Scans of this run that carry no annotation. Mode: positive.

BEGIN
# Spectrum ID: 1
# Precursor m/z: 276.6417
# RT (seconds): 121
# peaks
Mz 81.045 Int 15
Mz 82.063 Int 12
Mz 84.043 Int 11
Mz 85.085 Int 8
Mz 91.053 Int 9
Mz 93.044 Int 18
Mz 95.977 Int 9
Mz 102.942 Int 9
Mz 103.057 Int 10
Mz 106.069 Int 9
Mz 107.061 Int 9
Mz 110.071 Int 100
Mz 111.074 Int 19
Mz 112.089 Int 9
Mz 112.108 Int 13
Mz 120.080 Int 32
Mz 121.067 Int 8
Mz 122.071 Int 14
Mz 130.067 Int 9
Mz 132.083 Int 12
Mz 136.077 Int 25
Mz 149.025 Int 10
Mz 153.099 Int 8
Mz 153.138 Int 8
Mz 158.070 Int 14
Mz 167.083 Int 10
Mz 169.134 Int 17
Mz 177.080 Int 10
Mz 185.091 Int 23
Mz 186.093 Int 12
Mz 209.103 Int 11
Mz 220.090 Int 10
Mz 227.111 Int 23
Mz 232.140 Int 8
Mz 233.135 Int 11
Mz 234.124 Int 11
END

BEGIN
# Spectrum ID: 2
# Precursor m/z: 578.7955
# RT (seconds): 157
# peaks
Mz 84.081 Int 4
Mz 102.054 Int 4
Mz 110.071 Int 8
Mz 120.080 Int 8
Mz 129.103 Int 7
Mz 147.077 Int 5
Mz 167.081 Int 4
Mz 195.113 Int 5
Mz 197.126 Int 6
Mz 198.125 Int 4
Mz 199.108 Int 5
Mz 203.102 Int 5
Mz 209.092 Int 12
Mz 216.097 Int 4
Mz 217.119 Int 100
Mz 218.126 Int 14
Mz 226.118 Int 24
Mz 227.119 Int 7
Mz 229.152 Int 5
Mz 231.096 Int 6
Mz 243.142 Int 5
Mz 244.128 Int 11
Mz 245.129 Int 14
Mz 246.131 Int 7
Mz 330.200 Int 4
Mz 331.160 Int 12
Mz 332.163 Int 10
Mz 337.148 Int 13
Mz 354.177 Int 10
Mz 428.213 Int 12
Mz 429.216 Int 17
Mz 430.214 Int 4
Mz 456.744 Int 5
Mz 469.204 Int 9
Mz 576.284 Int 9
Mz 578.796 Int 8
END

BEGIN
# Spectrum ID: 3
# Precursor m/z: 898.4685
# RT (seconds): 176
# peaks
Mz 198.124 Int 4
Mz 226.118 Int 5
Mz 268.165 Int 8
Mz 278.149 Int 11
Mz 296.160 Int 9
Mz 321.191 Int 4
Mz 322.175 Int 7
Mz 339.202 Int 11
Mz 367.231 Int 6
Mz 391.232 Int 9
Mz 395.229 Int 7
Mz 415.218 Int 5
Mz 419.227 Int 7
Mz 436.254 Int 7
Mz 463.222 Int 7
Mz 496.275 Int 25
Mz 497.278 Int 5
Mz 542.264 Int 6
Mz 560.274 Int 98
Mz 561.277 Int 28
Mz 562.277 Int 8
Mz 599.315 Int 11
Mz 617.329 Int 8
Mz 673.355 Int 9
Mz 698.385 Int 13
Mz 699.390 Int 6
Mz 716.397 Int 7
Mz 733.422 Int 6
Mz 816.456 Int 6
Mz 817.466 Int 5
Mz 834.469 Int 9
Mz 835.467 Int 4
Mz 880.458 Int 16
Mz 881.457 Int 14
Mz 882.451 Int 5
Mz 898.470 Int 100
END

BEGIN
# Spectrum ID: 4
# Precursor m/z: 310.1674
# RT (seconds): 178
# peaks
Mz 84.081 Int 14
Mz 101.108 Int 4
Mz 104.052 Int 25
Mz 110.070 Int 4
Mz 115.088 Int 5
Mz 120.081 Int 43
Mz 121.084 Int 4
Mz 125.071 Int 6
Mz 129.102 Int 34
Mz 130.086 Int 47
Mz 131.090 Int 5
Mz 147.113 Int 45
Mz 148.114 Int 3
Mz 153.104 Int 4
Mz 158.100 Int 4
Mz 181.099 Int 9
Mz 181.136 Int 3
Mz 209.128 Int 10
Mz 217.133 Int 52
Mz 218.137 Int 11
Mz 226.154 Int 23
Mz 227.138 Int 8
Mz 244.165 Int 100
Mz 245.128 Int 7
Mz 245.169 Int 13
Mz 300.169 Int 16
Mz 301.173 Int 6
END

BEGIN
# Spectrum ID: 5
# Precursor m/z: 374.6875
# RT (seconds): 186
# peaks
Mz 84.045 Int 9
Mz 84.081 Int 5
Mz 94.066 Int 4
Mz 102.055 Int 10
Mz 104.052 Int 10
Mz 116.069 Int 4
Mz 120.081 Int 21
Mz 122.060 Int 17
Mz 129.067 Int 3
Mz 129.102 Int 20
Mz 130.086 Int 21
Mz 132.101 Int 5
Mz 139.086 Int 7
Mz 140.070 Int 13
Mz 147.113 Int 38
Mz 148.116 Int 4
Mz 167.081 Int 100
Mz 168.080 Int 7
Mz 181.098 Int 3
Mz 185.091 Int 46
Mz 186.096 Int 3
Mz 195.077 Int 4
Mz 197.127 Int 16
Mz 209.128 Int 7
Mz 215.139 Int 4
Mz 217.133 Int 38
Mz 218.135 Int 6
Mz 226.154 Int 17
Mz 227.143 Int 5
Mz 233.095 Int 17
Mz 234.099 Int 3
Mz 242.148 Int 6
Mz 243.133 Int 8
Mz 244.165 Int 88
Mz 245.128 Int 13
Mz 245.167 Int 12
END

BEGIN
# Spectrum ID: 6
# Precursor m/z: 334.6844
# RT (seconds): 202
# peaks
Mz 86.097 Int 19
Mz 88.040 Int 5
Mz 96.081 Int 7
Mz 98.023 Int 6
Mz 110.023 Int 8
Mz 113.108 Int 4
Mz 115.087 Int 4
Mz 122.061 Int 6
Mz 125.071 Int 24
Mz 133.060 Int 5
Mz 138.092 Int 5
Mz 139.088 Int 9
Mz 141.103 Int 26
Mz 142.087 Int 5
Mz 150.056 Int 5
Mz 153.066 Int 5
Mz 156.102 Int 48
Mz 157.106 Int 5
Mz 166.087 Int 6
Mz 167.082 Int 56
Mz 168.086 Int 5
Mz 183.112 Int 7
Mz 183.148 Int 11
Mz 184.107 Int 25
Mz 195.077 Int 26
Mz 201.124 Int 100
Mz 202.126 Int 11
Mz 212.103 Int 41
Mz 229.116 Int 5
Mz 229.154 Int 40
Mz 230.157 Int 6
Mz 239.140 Int 16
Mz 263.139 Int 6
Mz 264.135 Int 8
Mz 267.135 Int 5
Mz 309.145 Int 26
END

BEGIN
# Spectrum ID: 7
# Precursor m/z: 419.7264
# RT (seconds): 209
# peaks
Mz 120.081 Int 14
Mz 127.087 Int 18
Mz 133.060 Int 15
Mz 138.128 Int 7
Mz 155.082 Int 100
Mz 156.084 Int 9
Mz 183.149 Int 64
Mz 184.152 Int 7
Mz 188.144 Int 4
Mz 195.113 Int 3
Mz 213.087 Int 30
Mz 214.090 Int 3
Mz 217.134 Int 63
Mz 218.136 Int 9
Mz 224.140 Int 5
Mz 230.113 Int 81
Mz 231.117 Int 8
Mz 240.170 Int 19
Mz 241.172 Int 3
Mz 245.128 Int 37
Mz 246.131 Int 6
Mz 252.134 Int 31
Mz 253.136 Int 3
Mz 257.127 Int 4
Mz 285.196 Int 5
Mz 302.149 Int 5
Mz 337.222 Int 30
Mz 338.226 Int 6
Mz 342.180 Int 5
Mz 365.217 Int 11
Mz 371.205 Int 4
Mz 399.201 Int 18
Mz 400.204 Int 5
END

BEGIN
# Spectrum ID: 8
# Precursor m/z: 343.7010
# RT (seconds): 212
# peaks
Mz 98.059 Int 5
Mz 110.069 Int 4
Mz 112.087 Int 50
Mz 113.071 Int 11
Mz 115.087 Int 6
Mz 116.067 Int 4
Mz 120.081 Int 13
Mz 127.086 Int 25
Mz 139.096 Int 6
Mz 140.081 Int 16
Mz 142.098 Int 4
Mz 152.081 Int 10
Mz 154.097 Int 15
Mz 155.081 Int 31
Mz 157.108 Int 20
Mz 169.076 Int 4
Mz 169.108 Int 93
Mz 170.109 Int 8
Mz 172.109 Int 4
Mz 180.077 Int 4
Mz 183.148 Int 6
Mz 186.134 Int 48
Mz 187.138 Int 9
Mz 196.085 Int 5
Mz 197.102 Int 51
Mz 198.107 Int 5
Mz 214.130 Int 100
Mz 215.131 Int 10
Mz 217.134 Int 30
Mz 229.154 Int 28
Mz 249.134 Int 5
Mz 274.154 Int 7
Mz 294.154 Int 11
Mz 295.185 Int 4
Mz 310.197 Int 7
Mz 311.182 Int 23
END

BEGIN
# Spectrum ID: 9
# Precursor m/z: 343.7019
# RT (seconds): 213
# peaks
Mz 97.075 Int 5
Mz 99.093 Int 4
Mz 112.087 Int 48
Mz 113.071 Int 9
Mz 115.086 Int 4
Mz 120.081 Int 11
Mz 127.087 Int 24
Mz 139.094 Int 5
Mz 140.082 Int 10
Mz 142.096 Int 4
Mz 151.098 Int 4
Mz 152.082 Int 6
Mz 154.098 Int 16
Mz 155.081 Int 33
Mz 157.108 Int 17
Mz 169.076 Int 3
Mz 169.108 Int 91
Mz 170.110 Int 7
Mz 172.109 Int 5
Mz 180.076 Int 5
Mz 183.150 Int 6
Mz 186.134 Int 48
Mz 187.136 Int 7
Mz 197.103 Int 55
Mz 198.107 Int 4
Mz 207.111 Int 5
Mz 214.129 Int 100
Mz 215.132 Int 12
Mz 217.133 Int 26
Mz 218.136 Int 4
Mz 229.154 Int 40
Mz 249.133 Int 8
Mz 274.154 Int 8
Mz 294.156 Int 7
Mz 310.197 Int 5
Mz 311.181 Int 17
END

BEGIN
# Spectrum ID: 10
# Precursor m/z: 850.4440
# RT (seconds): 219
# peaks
Mz 132.080 Int 18
Mz 183.149 Int 6
Mz 201.138 Int 45
Mz 202.141 Int 8
Mz 211.143 Int 6
Mz 212.100 Int 5
Mz 229.135 Int 36
Mz 230.113 Int 46
Mz 231.115 Int 8
Mz 244.128 Int 13
Mz 245.128 Int 7
Mz 257.128 Int 100
Mz 258.129 Int 22
Mz 263.138 Int 6
Mz 264.134 Int 8
Mz 326.205 Int 12
Mz 349.222 Int 26
Mz 350.224 Int 8
Mz 354.179 Int 10
Mz 360.192 Int 19
Mz 377.217 Int 27
Mz 378.225 Int 10
Mz 411.201 Int 39
Mz 412.206 Int 8
Mz 440.255 Int 7
Mz 496.290 Int 7
Mz 524.282 Int 10
Mz 525.288 Int 6
Mz 593.342 Int 42
Mz 594.349 Int 15
Mz 606.327 Int 12
Mz 621.337 Int 83
Mz 622.339 Int 20
Mz 833.413 Int 7
Mz 834.422 Int 6
Mz 850.444 Int 99
END

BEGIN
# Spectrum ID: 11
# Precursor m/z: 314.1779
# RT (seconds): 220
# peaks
Mz 84.050 Int 4
Mz 84.082 Int 3
Mz 103.055 Int 6
Mz 109.070 Int 8
Mz 110.070 Int 6
Mz 120.057 Int 7
Mz 120.081 Int 43
Mz 126.059 Int 4
Mz 127.088 Int 9
Mz 132.079 Int 3
Mz 136.077 Int 5
Mz 143.118 Int 12
Mz 155.082 Int 20
Mz 156.082 Int 4
Mz 158.096 Int 4
Mz 165.076 Int 4
Mz 166.098 Int 5
Mz 167.116 Int 4
Mz 171.112 Int 5
Mz 183.150 Int 7
Mz 195.116 Int 6
Mz 201.134 Int 4
Mz 215.138 Int 4
Mz 217.133 Int 100
Mz 218.135 Int 17
Mz 219.140 Int 4
Mz 229.151 Int 4
Mz 233.091 Int 4
Mz 245.127 Int 47
Mz 252.131 Int 4
Mz 261.136 Int 4
Mz 263.139 Int 6
Mz 264.147 Int 6
Mz 278.158 Int 4
Mz 284.141 Int 5
Mz 302.152 Int 17
END

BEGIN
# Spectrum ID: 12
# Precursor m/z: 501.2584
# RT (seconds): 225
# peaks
Mz 120.080 Int 14
Mz 127.086 Int 8
Mz 133.061 Int 16
Mz 136.076 Int 22
Mz 155.082 Int 45
Mz 183.149 Int 33
Mz 184.154 Int 6
Mz 188.108 Int 4
Mz 204.137 Int 11
Mz 213.087 Int 37
Mz 214.091 Int 4
Mz 217.134 Int 17
Mz 224.135 Int 4
Mz 230.114 Int 100
Mz 231.117 Int 10
Mz 233.128 Int 16
Mz 234.131 Int 4
Mz 240.169 Int 10
Mz 245.129 Int 17
Mz 246.132 Int 4
Mz 252.133 Int 14
Mz 261.124 Int 17
Mz 262.126 Int 5
Mz 290.151 Int 4
Mz 301.191 Int 11
Mz 302.151 Int 4
Mz 329.187 Int 6
Mz 337.223 Int 22
Mz 338.224 Int 6
Mz 365.218 Int 14
Mz 387.199 Int 6
Mz 399.202 Int 8
Mz 408.191 Int 7
Mz 415.194 Int 4
Mz 476.252 Int 5
Mz 484.286 Int 5
END

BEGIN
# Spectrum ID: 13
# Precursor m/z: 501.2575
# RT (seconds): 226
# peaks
Mz 115.088 Int 4
Mz 116.070 Int 4
Mz 120.080 Int 12
Mz 127.086 Int 7
Mz 133.061 Int 16
Mz 136.076 Int 23
Mz 155.082 Int 37
Mz 183.149 Int 37
Mz 204.138 Int 8
Mz 211.144 Int 6
Mz 212.102 Int 4
Mz 213.088 Int 39
Mz 214.092 Int 5
Mz 217.133 Int 17
Mz 224.139 Int 6
Mz 229.154 Int 8
Mz 230.114 Int 100
Mz 231.115 Int 11
Mz 233.127 Int 23
Mz 234.133 Int 5
Mz 240.169 Int 11
Mz 245.127 Int 14
Mz 252.133 Int 17
Mz 261.122 Int 23
Mz 269.159 Int 4
Mz 301.189 Int 10
Mz 302.147 Int 5
Mz 337.222 Int 25
Mz 338.224 Int 5
Mz 365.217 Int 12
Mz 390.181 Int 7
Mz 399.203 Int 8
Mz 408.192 Int 5
Mz 415.194 Int 5
Mz 476.248 Int 5
Mz 484.293 Int 5
END

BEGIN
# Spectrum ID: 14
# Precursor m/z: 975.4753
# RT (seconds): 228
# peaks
Mz 134.072 Int 24
Mz 178.096 Int 11
Mz 183.148 Int 12
Mz 206.090 Int 13
Mz 211.143 Int 10
Mz 229.154 Int 23
Mz 230.114 Int 5
Mz 247.154 Int 6
Mz 266.145 Int 7
Mz 275.149 Int 17
Mz 324.223 Int 7
Mz 326.207 Int 21
Mz 374.182 Int 8
Mz 383.225 Int 8
Mz 427.251 Int 6
Mz 439.289 Int 11
Mz 482.187 Int 9
Mz 485.286 Int 14
Mz 486.290 Int 5
Mz 503.225 Int 5
Mz 509.197 Int 22
Mz 510.202 Int 9
Mz 530.299 Int 5
Mz 600.347 Int 27
Mz 601.350 Int 7
Mz 622.282 Int 25
Mz 623.291 Int 14
Mz 650.276 Int 49
Mz 651.278 Int 24
Mz 653.352 Int 5
Mz 699.380 Int 7
Mz 828.427 Int 5
Mz 860.408 Int 30
Mz 861.418 Int 16
Mz 862.417 Int 6
Mz 975.480 Int 100
END

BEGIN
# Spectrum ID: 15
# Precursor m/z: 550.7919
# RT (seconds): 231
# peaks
Mz 120.080 Int 3
Mz 127.086 Int 4
Mz 133.062 Int 7
Mz 136.075 Int 30
Mz 155.082 Int 28
Mz 156.085 Int 3
Mz 183.149 Int 32
Mz 184.152 Int 4
Mz 195.112 Int 3
Mz 211.144 Int 9
Mz 213.087 Int 26
Mz 217.133 Int 24
Mz 229.155 Int 3
Mz 230.114 Int 100
Mz 231.117 Int 11
Mz 235.143 Int 20
Mz 236.147 Int 4
Mz 240.170 Int 7
Mz 245.128 Int 15
Mz 246.128 Int 3
Mz 252.134 Int 14
Mz 253.139 Int 3
Mz 261.123 Int 3
Mz 263.138 Int 11
Mz 302.150 Int 4
Mz 326.207 Int 4
Mz 337.222 Int 35
Mz 338.226 Int 6
Mz 342.237 Int 4
Mz 360.191 Int 4
Mz 365.217 Int 17
Mz 366.220 Int 4
Mz 399.203 Int 9
Mz 400.205 Int 3
Mz 439.290 Int 15
Mz 440.293 Int 3
END

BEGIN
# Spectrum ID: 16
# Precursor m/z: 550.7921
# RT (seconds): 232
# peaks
Mz 86.098 Int 5
Mz 116.070 Int 4
Mz 120.081 Int 4
Mz 127.086 Int 4
Mz 133.061 Int 9
Mz 136.076 Int 35
Mz 137.078 Int 4
Mz 155.082 Int 37
Mz 156.084 Int 4
Mz 183.149 Int 42
Mz 184.152 Int 6
Mz 211.144 Int 13
Mz 213.087 Int 20
Mz 217.133 Int 23
Mz 218.136 Int 5
Mz 224.140 Int 3
Mz 229.155 Int 5
Mz 230.114 Int 100
Mz 231.116 Int 11
Mz 235.144 Int 19
Mz 240.170 Int 10
Mz 245.128 Int 16
Mz 246.130 Int 3
Mz 252.133 Int 18
Mz 253.137 Int 4
Mz 263.138 Int 11
Mz 268.165 Int 3
Mz 326.205 Int 4
Mz 337.223 Int 35
Mz 338.226 Int 7
Mz 342.238 Int 4
Mz 365.217 Int 21
Mz 366.220 Int 6
Mz 399.201 Int 8
Mz 439.289 Int 11
Mz 484.292 Int 3
END

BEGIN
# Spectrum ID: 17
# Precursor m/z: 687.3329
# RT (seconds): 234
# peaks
Mz 86.095 Int 4
Mz 110.071 Int 11
Mz 120.081 Int 5
Mz 167.081 Int 5
Mz 183.150 Int 7
Mz 184.108 Int 5
Mz 189.085 Int 5
Mz 195.076 Int 4
Mz 211.143 Int 13
Mz 212.101 Int 10
Mz 215.140 Int 3
Mz 217.082 Int 11
Mz 217.132 Int 4
Mz 223.156 Int 22
Mz 229.154 Int 100
Mz 230.156 Int 17
Mz 244.128 Int 4
Mz 251.150 Int 33
Mz 252.148 Int 5
Mz 254.091 Int 9
Mz 263.138 Int 5
Mz 264.077 Int 4
Mz 282.087 Int 17
Mz 283.089 Int 4
Mz 288.118 Int 6
Mz 309.143 Int 5
Mz 342.241 Int 5
Mz 343.194 Int 4
Mz 360.193 Int 7
Mz 439.288 Int 12
Mz 440.249 Int 6
Mz 461.284 Int 10
Mz 491.232 Int 4
Mz 534.218 Int 7
Mz 572.279 Int 4
Mz 685.364 Int 21
END

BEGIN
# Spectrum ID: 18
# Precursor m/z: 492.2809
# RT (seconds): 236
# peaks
Mz 126.056 Int 5
Mz 140.071 Int 21
Mz 157.098 Int 6
Mz 169.134 Int 50
Mz 170.138 Int 6
Mz 184.108 Int 13
Mz 185.091 Int 13
Mz 194.093 Int 6
Mz 195.113 Int 6
Mz 197.128 Int 60
Mz 198.131 Int 7
Mz 199.106 Int 4
Mz 199.144 Int 4
Mz 202.119 Int 11
Mz 209.092 Int 4
Mz 212.103 Int 16
Mz 213.088 Int 7
Mz 230.113 Int 15
Mz 263.139 Int 100
Mz 264.141 Int 13
Mz 268.202 Int 4
Mz 284.160 Int 4
Mz 292.129 Int 5
Mz 296.196 Int 43
Mz 297.199 Int 6
Mz 298.175 Int 4
Mz 309.154 Int 6
Mz 310.140 Int 8
Mz 327.167 Int 4
Mz 360.191 Int 47
Mz 361.194 Int 8
Mz 381.214 Int 8
Mz 395.264 Int 11
Mz 408.224 Int 7
Mz 409.209 Int 6
Mz 426.232 Int 5
END

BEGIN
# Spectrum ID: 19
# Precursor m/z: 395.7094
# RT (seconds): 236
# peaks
Mz 86.097 Int 4
Mz 91.053 Int 9
Mz 110.072 Int 5
Mz 116.068 Int 6
Mz 119.047 Int 12
Mz 120.081 Int 31
Mz 127.087 Int 18
Mz 129.100 Int 5
Mz 132.082 Int 6
Mz 136.076 Int 100
Mz 137.077 Int 10
Mz 147.044 Int 8
Mz 148.075 Int 6
Mz 155.081 Int 36
Mz 188.106 Int 5
Mz 217.133 Int 75
Mz 218.137 Int 13
Mz 221.089 Int 5
Mz 229.155 Int 33
Mz 230.159 Int 5
Mz 233.127 Int 45
Mz 239.120 Int 5
Mz 245.128 Int 63
Mz 246.131 Int 5
Mz 252.138 Int 6
Mz 261.122 Int 36
Mz 262.127 Int 8
Mz 290.148 Int 11
Mz 302.149 Int 13
Mz 303.151 Int 8
Mz 318.143 Int 16
Mz 362.184 Int 6
Mz 371.208 Int 5
Mz 372.214 Int 5
Mz 383.229 Int 5
Mz 390.182 Int 9
END

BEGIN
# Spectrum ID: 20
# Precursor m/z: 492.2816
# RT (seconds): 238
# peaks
Mz 120.080 Int 5
Mz 126.056 Int 5
Mz 140.071 Int 32
Mz 157.098 Int 7
Mz 169.134 Int 55
Mz 170.137 Int 7
Mz 183.150 Int 6
Mz 184.108 Int 19
Mz 185.092 Int 16
Mz 195.113 Int 6
Mz 197.128 Int 69
Mz 198.131 Int 10
Mz 199.107 Int 5
Mz 202.119 Int 13
Mz 212.103 Int 20
Mz 213.089 Int 6
Mz 228.134 Int 4
Mz 230.114 Int 13
Mz 263.139 Int 100
Mz 264.140 Int 19
Mz 265.133 Int 4
Mz 292.130 Int 8
Mz 296.196 Int 40
Mz 297.199 Int 7
Mz 298.175 Int 5
Mz 309.155 Int 6
Mz 310.140 Int 13
Mz 327.165 Int 5
Mz 360.191 Int 46
Mz 361.194 Int 9
Mz 380.228 Int 5
Mz 381.212 Int 9
Mz 395.264 Int 10
Mz 408.222 Int 13
Mz 409.210 Int 8
Mz 426.233 Int 6
END

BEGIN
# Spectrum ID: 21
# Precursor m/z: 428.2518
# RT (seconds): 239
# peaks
Mz 130.066 Int 20
Mz 155.062 Int 5
Mz 169.076 Int 10
Mz 169.133 Int 44
Mz 170.137 Int 6
Mz 171.112 Int 36
Mz 171.149 Int 11
Mz 181.097 Int 11
Mz 197.129 Int 68
Mz 198.131 Int 12
Mz 199.107 Int 67
Mz 199.144 Int 9
Mz 200.110 Int 10
Mz 201.120 Int 5
Mz 209.090 Int 6
Mz 234.160 Int 5
Mz 236.138 Int 11
Mz 263.138 Int 63
Mz 264.140 Int 10
Mz 270.180 Int 6
Mz 280.165 Int 20
Mz 282.158 Int 5
Mz 296.195 Int 41
Mz 297.198 Int 7
Mz 298.176 Int 100
Mz 299.179 Int 18
Mz 300.185 Int 6
Mz 314.151 Int 10
Mz 360.191 Int 14
Mz 367.271 Int 5
Mz 369.247 Int 24
Mz 370.252 Int 5
Mz 379.231 Int 5
Mz 395.264 Int 14
Mz 397.243 Int 63
Mz 398.248 Int 15
END

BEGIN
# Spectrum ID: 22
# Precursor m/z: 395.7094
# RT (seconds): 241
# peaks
Mz 110.071 Int 17
Mz 115.084 Int 20
Mz 120.080 Int 68
Mz 127.083 Int 26
Mz 129.103 Int 16
Mz 136.074 Int 78
Mz 155.081 Int 35
Mz 155.115 Int 20
Mz 169.074 Int 17
Mz 183.087 Int 17
Mz 183.116 Int 20
Mz 190.059 Int 18
Mz 195.052 Int 15
Mz 197.129 Int 16
Mz 213.057 Int 22
Mz 214.056 Int 34
Mz 215.143 Int 16
Mz 217.133 Int 100
Mz 222.102 Int 22
Mz 229.152 Int 34
Mz 233.128 Int 46
Mz 244.096 Int 16
Mz 245.126 Int 50
Mz 246.137 Int 18
Mz 252.145 Int 29
Mz 261.121 Int 29
Mz 263.109 Int 16
Mz 272.125 Int 18
Mz 290.151 Int 16
Mz 305.108 Int 16
Mz 306.105 Int 16
Mz 309.138 Int 17
Mz 332.108 Int 18
Mz 338.066 Int 17
Mz 339.081 Int 16
Mz 348.163 Int 16
END

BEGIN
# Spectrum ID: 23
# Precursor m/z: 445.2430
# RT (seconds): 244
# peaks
Mz 115.086 Int 3
Mz 116.071 Int 5
Mz 119.050 Int 4
Mz 120.080 Int 12
Mz 127.086 Int 17
Mz 128.092 Int 4
Mz 136.076 Int 100
Mz 137.077 Int 12
Mz 155.081 Int 39
Mz 156.086 Int 3
Mz 169.135 Int 3
Mz 173.091 Int 4
Mz 183.149 Int 6
Mz 217.133 Int 42
Mz 218.137 Int 9
Mz 229.154 Int 64
Mz 230.157 Int 12
Mz 233.128 Int 4
Mz 235.143 Int 38
Mz 236.147 Int 7
Mz 240.170 Int 5
Mz 245.128 Int 33
Mz 246.129 Int 4
Mz 252.135 Int 6
Mz 261.123 Int 5
Mz 263.137 Int 9
Mz 286.174 Int 21
Mz 287.177 Int 4
Mz 302.147 Int 6
Mz 337.225 Int 5
Mz 371.206 Int 5
Mz 383.227 Int 21
Mz 384.230 Int 6
Mz 399.202 Int 12
Mz 400.204 Int 6
END

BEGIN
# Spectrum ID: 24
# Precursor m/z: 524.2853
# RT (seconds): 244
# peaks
Mz 102.053 Int 8
Mz 110.071 Int 9
Mz 120.080 Int 9
Mz 129.099 Int 11
Mz 130.064 Int 15
Mz 130.087 Int 7
Mz 153.102 Int 9
Mz 155.060 Int 16
Mz 157.070 Int 12
Mz 169.076 Int 55
Mz 170.081 Int 11
Mz 181.096 Int 45
Mz 181.129 Int 8
Mz 182.098 Int 7
Mz 197.070 Int 10
Mz 199.086 Int 8
Mz 211.143 Int 6
Mz 215.139 Int 100
Mz 216.143 Int 13
Mz 225.138 Int 58
Mz 226.143 Int 20
Mz 229.150 Int 20
Mz 250.155 Int 11
Mz 255.131 Int 9
Mz 266.127 Int 30
Mz 267.130 Int 7
Mz 282.159 Int 65
Mz 283.160 Int 11
Mz 310.153 Int 84
Mz 311.157 Int 16
Mz 326.207 Int 7
Mz 395.227 Int 46
Mz 396.229 Int 7
Mz 411.200 Int 43
Mz 412.202 Int 8
Mz 524.280 Int 14
END

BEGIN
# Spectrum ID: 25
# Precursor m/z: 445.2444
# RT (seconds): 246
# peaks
Mz 119.048 Int 5
Mz 120.082 Int 8
Mz 127.087 Int 18
Mz 136.076 Int 100
Mz 137.077 Int 11
Mz 155.081 Int 32
Mz 183.148 Int 6
Mz 217.133 Int 42
Mz 218.137 Int 6
Mz 229.154 Int 55
Mz 230.157 Int 9
Mz 233.130 Int 6
Mz 235.144 Int 29
Mz 236.146 Int 4
Mz 245.128 Int 24
Mz 246.130 Int 4
Mz 252.132 Int 4
Mz 254.149 Int 6
Mz 261.123 Int 5
Mz 263.138 Int 7
Mz 286.176 Int 22
Mz 287.176 Int 3
Mz 302.150 Int 7
Mz 337.221 Int 5
Mz 371.208 Int 3
Mz 383.228 Int 13
Mz 384.232 Int 3
Mz 399.200 Int 12
END

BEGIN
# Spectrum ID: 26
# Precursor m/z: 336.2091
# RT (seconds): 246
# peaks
Mz 84.079 Int 8
Mz 86.097 Int 14
Mz 87.099 Int 5
Mz 98.060 Int 14
Mz 103.054 Int 11
Mz 106.068 Int 5
Mz 120.081 Int 100
Mz 126.056 Int 12
Mz 129.101 Int 8
Mz 130.065 Int 8
Mz 132.103 Int 5
Mz 133.075 Int 5
Mz 134.060 Int 8
Mz 136.075 Int 5
Mz 138.125 Int 7
Mz 149.105 Int 7
Mz 161.069 Int 5
Mz 162.057 Int 5
Mz 167.115 Int 20
Mz 169.133 Int 8
Mz 171.149 Int 44
Mz 172.150 Int 6
Mz 181.033 Int 5
Mz 181.072 Int 7
Mz 182.117 Int 13
Mz 195.111 Int 23
Mz 197.128 Int 16
Mz 199.141 Int 20
Mz 217.134 Int 18
Mz 218.140 Int 5
Mz 263.143 Int 4
Mz 279.170 Int 8
Mz 294.179 Int 9
Mz 296.198 Int 8
Mz 300.155 Int 5
Mz 303.127 Int 4
END

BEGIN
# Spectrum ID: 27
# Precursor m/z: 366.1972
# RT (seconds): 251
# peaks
Mz 86.095 Int 5
Mz 95.059 Int 5
Mz 109.075 Int 16
Mz 110.073 Int 7
Mz 116.071 Int 15
Mz 120.080 Int 5
Mz 128.053 Int 7
Mz 129.101 Int 6
Mz 133.056 Int 7
Mz 156.045 Int 22
Mz 157.048 Int 4
Mz 169.074 Int 7
Mz 170.060 Int 4
Mz 183.053 Int 4
Mz 183.144 Int 3
Mz 184.062 Int 9
Mz 185.071 Int 7
Mz 203.086 Int 3
Mz 206.084 Int 4
Mz 210.100 Int 13
Mz 213.067 Int 4
Mz 222.158 Int 4
Mz 235.159 Int 4
Mz 237.115 Int 8
Mz 243.120 Int 4
Mz 247.095 Int 9
Mz 248.081 Int 4
Mz 252.134 Int 4
Mz 265.109 Int 100
Mz 266.108 Int 20
Mz 267.118 Int 6
Mz 275.086 Int 5
Mz 293.102 Int 63
Mz 294.103 Int 15
Mz 294.140 Int 4
Mz 295.110 Int 4
END

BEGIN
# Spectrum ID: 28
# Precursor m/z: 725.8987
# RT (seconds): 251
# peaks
Mz 116.070 Int 11
Mz 120.078 Int 8
Mz 155.081 Int 10
Mz 169.132 Int 14
Mz 181.102 Int 8
Mz 183.149 Int 12
Mz 195.114 Int 9
Mz 197.129 Int 11
Mz 198.079 Int 9
Mz 211.141 Int 12
Mz 213.083 Int 13
Mz 217.132 Int 18
Mz 227.103 Int 9
Mz 229.108 Int 9
Mz 229.154 Int 28
Mz 230.112 Int 22
Mz 230.158 Int 11
Mz 244.126 Int 24
Mz 245.113 Int 100
Mz 246.116 Int 17
Mz 271.117 Int 11
Mz 296.197 Int 18
Mz 326.200 Int 15
Mz 337.218 Int 12
Mz 342.178 Int 13
Mz 360.190 Int 9
Mz 383.226 Int 23
Mz 472.302 Int 11
Mz 473.281 Int 9
Mz 486.270 Int 10
Mz 508.302 Int 9
Mz 526.246 Int 8
Mz 583.320 Int 18
Mz 596.385 Int 8
Mz 606.353 Int 12
Mz 625.367 Int 9
END

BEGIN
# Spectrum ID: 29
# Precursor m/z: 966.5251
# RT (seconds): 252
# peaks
Mz 263.138 Int 11
Mz 360.191 Int 100
Mz 361.193 Int 20
Mz 362.196 Int 3
Mz 381.213 Int 4
Mz 409.205 Int 13
Mz 410.207 Int 4
Mz 459.256 Int 4
Mz 480.277 Int 6
Mz 508.274 Int 22
Mz 509.277 Int 4
Mz 607.344 Int 11
END

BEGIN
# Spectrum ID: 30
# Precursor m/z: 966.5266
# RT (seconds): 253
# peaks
Mz 263.138 Int 14
Mz 360.192 Int 100
Mz 361.194 Int 25
Mz 381.213 Int 4
Mz 409.206 Int 12
Mz 459.258 Int 3
Mz 480.280 Int 5
Mz 508.275 Int 21
Mz 509.276 Int 4
Mz 607.342 Int 10
END

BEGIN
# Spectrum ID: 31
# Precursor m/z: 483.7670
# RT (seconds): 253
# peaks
Mz 120.082 Int 8
Mz 126.055 Int 7
Mz 140.071 Int 37
Mz 167.118 Int 9
Mz 169.133 Int 86
Mz 171.148 Int 6
Mz 184.137 Int 8
Mz 185.093 Int 16
Mz 188.144 Int 9
Mz 195.111 Int 9
Mz 197.128 Int 89
Mz 198.130 Int 17
Mz 213.088 Int 7
Mz 215.140 Int 12
Mz 229.130 Int 6
Mz 245.164 Int 7
Mz 263.137 Int 100
Mz 264.141 Int 21
Mz 266.114 Int 10
Mz 268.203 Int 7
Mz 292.127 Int 13
Mz 294.177 Int 12
Mz 296.195 Int 57
Mz 297.199 Int 14
Mz 310.139 Int 23
Mz 311.141 Int 8
Mz 360.191 Int 60
Mz 361.192 Int 12
Mz 367.267 Int 16
Mz 381.211 Int 23
Mz 382.216 Int 7
Mz 393.246 Int 14
Mz 395.264 Int 31
Mz 396.266 Int 8
Mz 409.209 Int 27
Mz 410.212 Int 9
END

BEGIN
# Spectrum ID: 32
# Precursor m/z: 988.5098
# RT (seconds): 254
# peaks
Mz 183.148 Int 2
Mz 197.127 Int 1
Mz 211.143 Int 2
Mz 217.137 Int 2
Mz 229.156 Int 2
Mz 230.112 Int 2
Mz 244.127 Int 1
Mz 263.138 Int 1
Mz 264.138 Int 1
Mz 326.204 Int 2
Mz 337.223 Int 4
Mz 338.227 Int 1
Mz 360.191 Int 12
Mz 361.190 Int 5
Mz 362.192 Int 1
Mz 365.216 Int 4
Mz 366.215 Int 1
Mz 409.206 Int 1
Mz 480.280 Int 5
Mz 481.283 Int 3
Mz 482.291 Int 2
Mz 491.233 Int 1
Mz 508.273 Int 4
Mz 509.273 Int 2
Mz 579.336 Int 1
Mz 607.343 Int 2
Mz 609.343 Int 1
Mz 724.396 Int 2
Mz 742.354 Int 1
Mz 841.439 Int 2
Mz 944.474 Int 1
Mz 945.486 Int 1
Mz 960.452 Int 1
Mz 985.518 Int 1
Mz 986.519 Int 3
Mz 988.508 Int 100
END

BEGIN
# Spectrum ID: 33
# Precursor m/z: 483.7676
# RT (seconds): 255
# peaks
Mz 110.069 Int 5
Mz 112.076 Int 5
Mz 116.071 Int 5
Mz 120.081 Int 8
Mz 140.071 Int 24
Mz 167.081 Int 9
Mz 167.121 Int 5
Mz 169.133 Int 100
Mz 170.136 Int 10
Mz 171.149 Int 9
Mz 184.140 Int 7
Mz 185.091 Int 13
Mz 195.113 Int 7
Mz 197.128 Int 82
Mz 198.133 Int 5
Mz 213.089 Int 5
Mz 263.138 Int 87
Mz 264.140 Int 13
Mz 268.202 Int 7
Mz 292.128 Int 12
Mz 294.179 Int 13
Mz 296.196 Int 54
Mz 297.199 Int 8
Mz 310.137 Int 19
Mz 311.141 Int 6
Mz 360.189 Int 43
Mz 361.192 Int 8
Mz 365.256 Int 7
Mz 367.270 Int 8
Mz 381.210 Int 20
Mz 393.248 Int 18
Mz 395.263 Int 30
Mz 396.271 Int 10
Mz 409.210 Int 23
Mz 410.208 Int 6
Mz 480.278 Int 6
END

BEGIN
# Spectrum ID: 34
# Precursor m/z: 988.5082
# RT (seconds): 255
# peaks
Mz 183.149 Int 1
Mz 197.126 Int 1
Mz 211.144 Int 1
Mz 229.155 Int 2
Mz 230.112 Int 2
Mz 244.127 Int 2
Mz 245.128 Int 2
Mz 263.136 Int 4
Mz 282.145 Int 1
Mz 333.083 Int 1
Mz 337.220 Int 3
Mz 360.190 Int 10
Mz 361.193 Int 7
Mz 365.176 Int 1
Mz 365.217 Int 4
Mz 427.255 Int 1
Mz 480.277 Int 3
Mz 481.275 Int 2
Mz 482.296 Int 2
Mz 503.233 Int 1
Mz 508.266 Int 1
Mz 509.265 Int 1
Mz 607.338 Int 2
Mz 609.342 Int 2
Mz 724.401 Int 1
Mz 725.409 Int 1
Mz 841.441 Int 3
Mz 944.475 Int 1
Mz 945.472 Int 2
Mz 960.437 Int 2
Mz 961.446 Int 2
Mz 972.476 Int 1
Mz 984.521 Int 1
Mz 985.506 Int 2
Mz 986.521 Int 4
Mz 988.509 Int 100
END

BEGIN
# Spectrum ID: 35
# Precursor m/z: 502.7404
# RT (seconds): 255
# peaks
Mz 116.072 Int 19
Mz 120.079 Int 66
Mz 156.075 Int 25
Mz 167.116 Int 26
Mz 183.150 Int 30
Mz 207.111 Int 24
Mz 211.150 Int 23
Mz 217.131 Int 20
Mz 227.070 Int 21
Mz 229.153 Int 100
Mz 244.129 Int 28
Mz 244.164 Int 19
Mz 245.132 Int 50
Mz 247.120 Int 37
Mz 263.136 Int 23
Mz 287.133 Int 29
Mz 322.158 Int 21
Mz 333.673 Int 24
Mz 334.156 Int 23
Mz 349.661 Int 24
Mz 356.667 Int 30
Mz 358.669 Int 29
Mz 359.160 Int 22
Mz 371.670 Int 22
Mz 380.678 Int 23
Mz 396.705 Int 25
Mz 398.680 Int 26
Mz 407.192 Int 62
Mz 408.198 Int 20
Mz 420.199 Int 43
Mz 421.199 Int 21
Mz 429.206 Int 56
Mz 429.707 Int 45
Mz 474.201 Int 36
Mz 481.723 Int 22
Mz 502.742 Int 51
END

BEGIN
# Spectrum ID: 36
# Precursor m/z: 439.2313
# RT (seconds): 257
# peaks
Mz 109.076 Int 67
Mz 110.080 Int 11
Mz 116.069 Int 20
Mz 120.081 Int 10
Mz 127.086 Int 16
Mz 129.102 Int 10
Mz 130.065 Int 11
Mz 132.082 Int 26
Mz 133.062 Int 11
Mz 155.081 Int 62
Mz 156.081 Int 16
Mz 168.093 Int 9
Mz 183.149 Int 69
Mz 184.150 Int 10
Mz 201.138 Int 39
Mz 202.141 Int 13
Mz 213.089 Int 17
Mz 226.120 Int 10
Mz 229.132 Int 37
Mz 230.114 Int 100
Mz 231.121 Int 20
Mz 240.170 Int 34
Mz 252.133 Int 35
Mz 256.143 Int 27
Mz 257.131 Int 65
Mz 266.115 Int 9
Mz 279.144 Int 10
Mz 304.142 Int 11
Mz 312.191 Int 17
Mz 314.155 Int 15
Mz 337.224 Int 47
Mz 338.220 Int 12
Mz 349.222 Int 13
Mz 365.215 Int 24
Mz 411.202 Int 28
Mz 412.206 Int 10
END

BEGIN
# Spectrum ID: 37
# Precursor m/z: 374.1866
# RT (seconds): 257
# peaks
Mz 86.102 Int 26
Mz 91.064 Int 23
Mz 94.076 Int 14
Mz 107.058 Int 14
Mz 110.069 Int 35
Mz 116.070 Int 78
Mz 119.051 Int 13
Mz 120.054 Int 31
Mz 120.082 Int 32
Mz 121.040 Int 13
Mz 127.051 Int 13
Mz 129.100 Int 14
Mz 136.076 Int 100
Mz 141.105 Int 20
Mz 156.076 Int 19
Mz 159.053 Int 18
Mz 160.116 Int 23
Mz 166.059 Int 27
Mz 167.071 Int 13
Mz 170.101 Int 14
Mz 176.042 Int 15
Mz 188.129 Int 13
Mz 200.095 Int 14
Mz 211.142 Int 18
Mz 213.071 Int 20
Mz 218.098 Int 14
Mz 231.111 Int 30
Mz 233.135 Int 55
Mz 234.130 Int 16
Mz 238.105 Int 17
Mz 245.127 Int 26
Mz 261.133 Int 40
Mz 280.150 Int 17
Mz 304.083 Int 14
Mz 343.207 Int 13
Mz 372.002 Int 13
END

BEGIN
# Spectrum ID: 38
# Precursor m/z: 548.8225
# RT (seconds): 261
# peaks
Mz 120.080 Int 46
Mz 126.055 Int 17
Mz 132.101 Int 14
Mz 140.070 Int 46
Mz 157.097 Int 22
Mz 169.133 Int 100
Mz 184.108 Int 32
Mz 185.092 Int 37
Mz 195.111 Int 17
Mz 197.128 Int 93
Mz 199.141 Int 15
Mz 202.117 Int 27
Mz 212.102 Int 34
Mz 213.088 Int 14
Mz 217.134 Int 72
Mz 218.137 Int 13
Mz 230.113 Int 31
Mz 245.127 Int 45
Mz 268.202 Int 15
Mz 279.168 Int 35
Mz 296.195 Int 98
Mz 297.198 Int 18
Mz 310.139 Int 19
Mz 312.684 Int 14
Mz 342.183 Int 20
Mz 361.206 Int 14
Mz 376.222 Int 36
Mz 381.214 Int 14
Mz 395.262 Int 32
Mz 408.224 Int 17
Mz 409.208 Int 32
Mz 473.273 Int 98
Mz 474.278 Int 33
Mz 507.288 Int 21
Mz 508.281 Int 20
Mz 525.304 Int 41
END

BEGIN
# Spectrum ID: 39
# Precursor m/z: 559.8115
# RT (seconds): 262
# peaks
Mz 110.072 Int 26
Mz 120.078 Int 55
Mz 129.104 Int 29
Mz 136.076 Int 32
Mz 140.070 Int 100
Mz 149.072 Int 30
Mz 168.073 Int 31
Mz 169.133 Int 32
Mz 170.132 Int 29
Mz 183.148 Int 43
Mz 184.109 Int 60
Mz 185.091 Int 50
Mz 197.127 Int 38
Mz 202.118 Int 36
Mz 212.101 Int 33
Mz 213.088 Int 52
Mz 226.114 Int 30
Mz 227.111 Int 36
Mz 229.154 Int 84
Mz 230.113 Int 33
Mz 233.127 Int 22
Mz 245.124 Int 23
Mz 263.134 Int 32
Mz 268.138 Int 22
Mz 292.127 Int 35
Mz 296.195 Int 25
Mz 360.192 Int 37
Mz 365.221 Int 24
Mz 409.208 Int 36
Mz 445.257 Int 49
Mz 445.765 Int 22
Mz 461.223 Int 23
Mz 473.273 Int 36
Mz 495.258 Int 36
Mz 496.309 Int 23
Mz 550.791 Int 27
END

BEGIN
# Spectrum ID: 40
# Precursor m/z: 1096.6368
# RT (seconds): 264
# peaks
Mz 70.072 Int 8
Mz 104.054 Int 7
Mz 138.125 Int 8
Mz 173.126 Int 7
Mz 183.152 Int 7
Mz 189.066 Int 7
Mz 197.127 Int 12
Mz 199.145 Int 7
Mz 229.150 Int 10
Mz 232.110 Int 10
Mz 296.198 Int 13
Mz 326.202 Int 14
Mz 365.216 Int 9
Mz 376.226 Int 10
Mz 415.325 Int 7
Mz 426.229 Int 8
Mz 473.274 Int 100
Mz 474.279 Int 51
Mz 475.284 Int 14
Mz 497.312 Int 9
Mz 499.219 Int 7
Mz 525.300 Int 10
Mz 526.308 Int 8
Mz 572.340 Int 15
Mz 580.339 Int 8
Mz 607.353 Int 21
Mz 622.569 Int 8
Mz 624.373 Int 21
Mz 625.366 Int 8
Mz 629.337 Int 10
Mz 656.288 Int 9
Mz 735.369 Int 9
Mz 844.403 Int 8
Mz 862.344 Int 11
Mz 880.292 Int 9
Mz 1096.636 Int 27
END

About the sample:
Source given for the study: environmental samples
Mass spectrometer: maXis
Preparation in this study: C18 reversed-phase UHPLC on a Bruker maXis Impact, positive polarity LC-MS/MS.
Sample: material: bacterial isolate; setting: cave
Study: Cave Bacteria Metabolic Profiling
Keywords: Cave Bacteria
